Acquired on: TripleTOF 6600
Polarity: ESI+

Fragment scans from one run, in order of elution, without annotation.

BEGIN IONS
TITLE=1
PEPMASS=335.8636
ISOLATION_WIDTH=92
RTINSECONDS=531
313.899 17
308.088 12
301.140 43
300.881 12
299.072 21
298.079 20
297.079 73
283.046 14
282.048 25
281.047 100
END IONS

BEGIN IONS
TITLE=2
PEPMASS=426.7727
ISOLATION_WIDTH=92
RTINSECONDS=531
449.789 84
445.793 94
441.803 97
417.801 53
413.809 62
410.174 96
404.792 68
393.292 57
388.187 64
371.789 100
END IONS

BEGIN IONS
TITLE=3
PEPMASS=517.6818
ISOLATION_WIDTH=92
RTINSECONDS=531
482.824 19
459.810 16
449.785 36
446.795 24
445.792 88
443.795 30
442.800 41
441.797 100
439.807 20
371.790 39
END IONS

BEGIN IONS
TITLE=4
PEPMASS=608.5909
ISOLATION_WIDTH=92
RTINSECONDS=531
767.355 95
598.277 99
597.274 80
589.798 92
589.302 100
578.296 95
504.785 81
441.794 80
355.073 95
187.143 81
END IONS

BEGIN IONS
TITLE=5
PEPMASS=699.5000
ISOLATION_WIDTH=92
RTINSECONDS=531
962.976 33
828.914 34
767.345 37
699.351 42
641.652 38
592.760 35
261.158 44
233.163 63
166.083 49
120.079 100
END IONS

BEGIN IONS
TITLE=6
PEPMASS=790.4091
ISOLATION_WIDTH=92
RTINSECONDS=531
969.497 28
829.328 31
828.335 100
783.414 40
756.273 29
715.487 32
292.123 52
283.128 30
205.095 42
188.065 32
END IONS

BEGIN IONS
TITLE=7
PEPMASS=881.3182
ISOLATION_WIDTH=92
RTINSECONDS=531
886.385 100
855.372 79
764.426 72
757.297 69
744.581 66
725.411 60
718.612 60
697.700 94
576.271 63
283.129 74
END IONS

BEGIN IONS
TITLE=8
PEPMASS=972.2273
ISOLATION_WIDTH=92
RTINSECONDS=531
1185.572 75
1088.524 72
1022.515 77
1015.483 100
934.414 66
930.409 74
900.373 72
727.504 78
710.544 68
703.605 83
END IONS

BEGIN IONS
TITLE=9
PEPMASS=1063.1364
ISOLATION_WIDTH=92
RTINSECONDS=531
1178.552 25
1144.517 27
1103.034 32
1093.086 24
961.994 30
951.978 24
951.498 100
951.014 31
950.977 47
857.493 34
END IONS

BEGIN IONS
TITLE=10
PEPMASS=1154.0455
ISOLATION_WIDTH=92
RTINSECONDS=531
1155.611 100
1045.601 57
1044.603 82
1044.502 62
981.452 65
978.436 60
916.395 58
892.516 62
644.408 56
201.120 92
END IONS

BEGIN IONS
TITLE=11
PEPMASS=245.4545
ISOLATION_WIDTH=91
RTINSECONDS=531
281.047 54
279.156 76
271.953 77
269.954 92
223.985 58
223.061 100
217.103 55
205.084 52
182.959 65
149.020 55
END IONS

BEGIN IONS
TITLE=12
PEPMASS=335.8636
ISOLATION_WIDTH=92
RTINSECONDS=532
313.902 19
308.086 13
301.140 40
299.067 34
298.078 17
297.078 62
283.045 17
282.047 31
281.047 100
272.876 14
END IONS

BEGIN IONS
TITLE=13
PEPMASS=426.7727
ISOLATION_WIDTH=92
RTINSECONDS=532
449.783 100
445.789 65
441.794 61
430.887 41
413.807 40
404.787 49
399.345 44
371.796 60
367.808 40
318.787 44
END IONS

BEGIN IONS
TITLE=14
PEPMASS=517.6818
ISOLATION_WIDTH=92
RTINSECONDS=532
459.808 14
449.783 26
447.793 15
446.796 28
445.793 87
443.798 29
442.798 38
441.796 100
439.801 14
371.791 29
END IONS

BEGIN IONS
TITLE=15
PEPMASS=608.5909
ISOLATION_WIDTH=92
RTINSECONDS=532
605.750 54
597.282 90
578.805 80
578.301 100
518.678 53
517.747 56
441.798 70
355.064 59
187.139 61
120.079 57
END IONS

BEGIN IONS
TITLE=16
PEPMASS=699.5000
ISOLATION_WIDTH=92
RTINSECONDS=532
962.484 36
850.385 33
828.906 30
641.987 30
592.759 55
405.212 35
261.154 48
233.161 56
166.083 52
120.078 100
END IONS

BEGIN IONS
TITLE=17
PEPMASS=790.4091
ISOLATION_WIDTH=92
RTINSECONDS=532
1063.416 30
925.533 29
829.342 31
828.335 56
708.596 28
689.619 29
594.678 27
292.127 100
205.093 79
188.070 91
END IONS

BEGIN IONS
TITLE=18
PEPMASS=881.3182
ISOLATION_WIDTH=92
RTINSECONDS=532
1075.834 68
922.021 69
784.385 81
770.504 69
750.472 76
747.518 90
743.600 70
722.450 100
699.269 74
187.146 66
END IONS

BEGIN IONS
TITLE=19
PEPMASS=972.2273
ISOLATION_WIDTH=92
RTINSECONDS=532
899.447 71
832.431 74
830.576 68
826.393 77
809.463 67
785.619 72
765.644 71
754.475 100
744.569 99
201.122 79
END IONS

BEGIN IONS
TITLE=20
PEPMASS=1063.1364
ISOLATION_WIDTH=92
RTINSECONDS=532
1093.565 40
1078.537 37
952.485 41
951.986 51
951.516 32
951.486 83
950.982 100
927.417 36
201.120 36
136.074 35
END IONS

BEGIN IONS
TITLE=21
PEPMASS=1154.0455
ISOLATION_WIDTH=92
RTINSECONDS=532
1191.682 100
1163.516 66
1161.547 63
1155.600 78
1137.538 86
978.421 77
892.864 63
824.677 68
201.118 94
120.078 77
END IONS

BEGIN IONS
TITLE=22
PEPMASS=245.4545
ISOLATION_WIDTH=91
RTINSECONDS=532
281.049 39
279.157 44
271.954 78
269.954 100
246.860 59
223.986 52
223.062 86
182.960 61
149.021 40
141.955 40
END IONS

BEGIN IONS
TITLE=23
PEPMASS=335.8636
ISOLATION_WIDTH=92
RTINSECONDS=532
371.102 11
313.903 17
308.086 12
301.138 42
299.069 27
298.080 24
297.081 74
283.044 20
282.049 23
281.048 100
END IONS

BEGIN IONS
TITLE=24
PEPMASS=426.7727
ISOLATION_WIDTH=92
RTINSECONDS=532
453.784 37
449.785 66
445.793 56
441.795 100
429.086 34
421.326 32
413.804 38
404.788 37
371.792 56
318.791 40
END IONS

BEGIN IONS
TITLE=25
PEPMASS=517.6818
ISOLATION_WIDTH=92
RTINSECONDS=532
482.821 20
459.805 20
449.786 43
447.796 21
446.791 32
445.793 98
443.797 33
442.800 39
441.801 100
371.793 30
END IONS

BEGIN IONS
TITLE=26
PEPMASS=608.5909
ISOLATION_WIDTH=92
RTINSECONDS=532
983.453 100
597.274 45
589.793 62
589.307 44
589.277 73
578.301 43
441.798 46
292.125 70
205.093 50
188.066 47
END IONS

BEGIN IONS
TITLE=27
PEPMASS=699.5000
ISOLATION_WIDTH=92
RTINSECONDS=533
1199.549 32
1155.535 30
962.483 40
961.977 33
767.352 35
261.157 35
245.184 31
233.159 58
166.082 39
120.078 100
END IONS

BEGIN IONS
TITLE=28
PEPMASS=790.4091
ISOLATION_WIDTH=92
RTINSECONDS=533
1069.931 25
920.332 27
828.333 57
812.411 22
811.273 29
293.128 25
292.125 100
205.094 63
188.068 60
159.089 32
END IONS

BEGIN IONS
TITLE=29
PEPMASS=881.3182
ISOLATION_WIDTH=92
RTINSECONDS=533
1044.495 63
979.352 67
926.466 65
879.420 93
866.433 69
856.368 92
850.314 63
807.870 100
741.667 67
686.560 67
END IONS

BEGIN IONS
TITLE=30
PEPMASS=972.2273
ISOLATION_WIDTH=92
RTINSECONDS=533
984.499 59
983.455 100
858.393 51
856.407 60
836.387 49
796.417 71
780.354 64
688.369 60
292.128 90
280.165 85
END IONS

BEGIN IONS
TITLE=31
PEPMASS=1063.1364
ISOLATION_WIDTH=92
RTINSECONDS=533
1092.058 41
1054.605 57
1053.592 40
1004.539 42
952.000 85
951.476 100
950.998 61
950.968 39
928.862 37
523.308 38
END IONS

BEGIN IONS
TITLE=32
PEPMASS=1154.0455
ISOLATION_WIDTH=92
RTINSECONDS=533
1156.583 71
1155.608 36
1155.554 100
1014.533 37
921.441 35
895.408 36
846.405 45
749.373 46
201.123 60
120.076 42
END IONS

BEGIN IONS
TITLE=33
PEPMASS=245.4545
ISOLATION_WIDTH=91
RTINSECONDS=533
281.047 48
279.158 62
271.954 86
269.954 95
246.859 59
223.986 59
223.060 100
217.103 56
182.960 66
149.020 58
END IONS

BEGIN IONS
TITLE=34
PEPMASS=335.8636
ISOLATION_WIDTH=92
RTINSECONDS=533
355.066 11
313.901 16
308.085 12
301.138 43
299.065 24
298.080 15
297.080 59
283.046 16
282.049 26
281.048 100
END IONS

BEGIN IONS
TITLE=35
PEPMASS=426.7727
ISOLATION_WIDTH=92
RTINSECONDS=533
449.787 90
445.792 68
445.116 51
441.799 100
428.891 46
413.803 46
404.789 47
393.292 46
392.812 46
371.792 50
END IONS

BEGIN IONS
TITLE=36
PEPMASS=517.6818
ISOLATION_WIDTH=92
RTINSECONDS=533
486.820 18
459.810 19
449.788 36
446.796 36
445.792 100
443.797 33
442.799 38
441.800 100
439.806 15
371.793 33
END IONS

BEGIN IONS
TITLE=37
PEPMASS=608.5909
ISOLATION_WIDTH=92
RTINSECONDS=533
985.461 52
984.467 82
983.459 95
836.397 53
331.138 34
292.126 100
280.163 39
205.095 76
188.071 62
120.078 45
END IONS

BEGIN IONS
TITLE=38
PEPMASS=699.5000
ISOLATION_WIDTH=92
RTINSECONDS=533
962.480 49
767.353 59
748.878 52
699.341 65
592.765 61
261.157 89
245.183 70
233.162 95
166.084 50
120.079 100
END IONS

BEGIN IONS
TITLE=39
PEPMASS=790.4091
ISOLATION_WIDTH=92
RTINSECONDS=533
976.885 36
969.369 34
828.339 77
799.372 39
493.187 37
423.215 41
299.169 42
292.126 93
205.095 100
188.069 88
END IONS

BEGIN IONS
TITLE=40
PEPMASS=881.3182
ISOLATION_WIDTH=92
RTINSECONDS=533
1092.485 63
926.447 99
846.473 100
795.361 65
780.409 72
776.621 69
748.562 68
734.264 62
703.525 68
689.352 93
END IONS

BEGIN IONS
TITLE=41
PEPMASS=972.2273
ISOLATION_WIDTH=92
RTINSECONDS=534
984.462 51
983.459 100
968.440 19
837.402 18
836.395 20
688.359 24
673.326 18
331.142 27
292.125 49
280.162 49
END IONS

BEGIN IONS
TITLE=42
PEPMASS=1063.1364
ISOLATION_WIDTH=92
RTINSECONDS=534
1111.525 33
1092.553 67
962.477 59
952.490 33
951.975 51
951.504 63
951.478 48
951.012 48
950.983 100
790.488 39
END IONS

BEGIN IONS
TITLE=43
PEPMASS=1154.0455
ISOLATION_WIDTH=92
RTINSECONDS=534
1192.699 53
1156.588 58
1156.524 58
1155.578 100
1054.618 52
1053.618 90
1044.613 69
930.569 56
644.413 67
201.120 63
END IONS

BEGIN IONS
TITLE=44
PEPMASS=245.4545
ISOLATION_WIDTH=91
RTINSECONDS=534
279.156 78
271.953 88
269.953 87
246.860 54
223.985 58
223.060 100
217.102 58
205.083 50
182.960 66
149.021 62
END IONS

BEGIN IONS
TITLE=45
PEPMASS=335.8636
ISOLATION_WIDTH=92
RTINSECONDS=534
313.907 15
301.139 47
299.067 28
298.079 18
297.079 65
283.044 17
282.048 24
281.048 100
272.876 12
258.861 9
END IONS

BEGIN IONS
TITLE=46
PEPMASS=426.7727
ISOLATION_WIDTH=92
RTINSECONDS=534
449.786 99
445.786 82
441.798 100
432.879 37
421.330 50
404.790 44
399.344 51
371.793 57
318.789 41
255.190 41
END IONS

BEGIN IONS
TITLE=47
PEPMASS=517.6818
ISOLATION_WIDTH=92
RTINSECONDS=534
482.822 14
459.806 17
449.785 27
447.794 14
446.795 23
445.791 86
443.798 29
442.796 40
441.797 100
371.793 30
END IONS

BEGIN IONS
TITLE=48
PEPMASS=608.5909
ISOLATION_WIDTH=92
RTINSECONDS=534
984.458 42
983.460 100
836.393 53
589.269 26
331.140 23
292.125 61
280.160 32
205.093 51
188.068 43
120.078 28
END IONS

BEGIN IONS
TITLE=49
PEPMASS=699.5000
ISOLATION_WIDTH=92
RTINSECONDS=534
1155.530 81
1054.595 54
829.412 60
767.350 49
748.880 62
641.981 47
261.155 76
233.160 68
133.040 48
120.077 100
END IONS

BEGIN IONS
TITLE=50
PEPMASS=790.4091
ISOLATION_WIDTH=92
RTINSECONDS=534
1092.549 50
1091.534 52
493.194 53
423.715 36
328.111 37
302.143 41
292.125 100
205.095 73
188.067 40
120.078 37
END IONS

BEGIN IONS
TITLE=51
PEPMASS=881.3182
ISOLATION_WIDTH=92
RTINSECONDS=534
926.426 65
850.384 78
817.611 61
815.534 92
736.582 63
724.685 72
710.341 100
709.529 74
690.513 63
280.158 61
END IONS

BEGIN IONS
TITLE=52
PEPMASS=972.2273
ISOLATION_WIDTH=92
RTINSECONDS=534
984.456 41
983.464 100
914.458 20
688.361 28
673.327 21
331.139 44
298.174 26
292.126 60
280.164 64
218.058 26
END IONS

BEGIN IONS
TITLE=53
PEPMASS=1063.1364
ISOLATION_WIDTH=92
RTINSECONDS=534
1111.494 54
1054.604 100
1053.613 56
1022.506 50
962.489 61
952.014 54
951.495 69
951.006 73
950.973 62
827.433 54
END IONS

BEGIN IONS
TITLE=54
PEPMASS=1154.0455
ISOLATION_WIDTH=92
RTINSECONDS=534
1156.536 93
1155.527 96
1111.501 61
1110.620 46
1053.640 58
1053.603 100
980.448 47
973.369 61
931.420 47
201.121 48
END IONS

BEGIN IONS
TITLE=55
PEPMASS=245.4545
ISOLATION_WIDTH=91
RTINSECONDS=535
281.047 52
279.153 67
271.952 97
269.955 100
246.859 60
223.985 66
223.058 83
217.103 46
182.958 67
149.020 62
END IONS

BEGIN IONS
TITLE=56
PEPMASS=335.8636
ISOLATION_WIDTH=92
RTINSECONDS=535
355.068 13
313.899 16
308.086 14
301.137 51
299.068 30
298.077 19
297.077 69
283.045 14
282.046 30
281.048 100
END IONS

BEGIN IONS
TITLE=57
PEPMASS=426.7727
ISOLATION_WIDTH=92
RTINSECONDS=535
449.787 100
445.792 87
441.799 71
425.210 38
413.804 39
404.788 39
399.341 35
372.798 40
371.792 75
318.792 41
END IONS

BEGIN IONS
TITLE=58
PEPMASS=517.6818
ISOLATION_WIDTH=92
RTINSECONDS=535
482.824 16
459.807 18
449.788 31
446.794 22
445.793 85
443.795 20
442.796 31
441.799 100
439.807 15
371.792 32
END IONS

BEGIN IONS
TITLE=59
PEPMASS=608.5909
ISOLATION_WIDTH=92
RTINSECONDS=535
985.455 25
984.463 40
983.459 100
836.391 48
710.364 25
292.126 54
280.160 32
205.094 49
188.067 36
120.078 28
END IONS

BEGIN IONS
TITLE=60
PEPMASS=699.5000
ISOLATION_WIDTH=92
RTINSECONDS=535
1053.590 53
969.949 52
962.476 69
641.979 56
493.184 58
405.213 61
261.155 80
245.182 59
233.164 91
120.079 100
END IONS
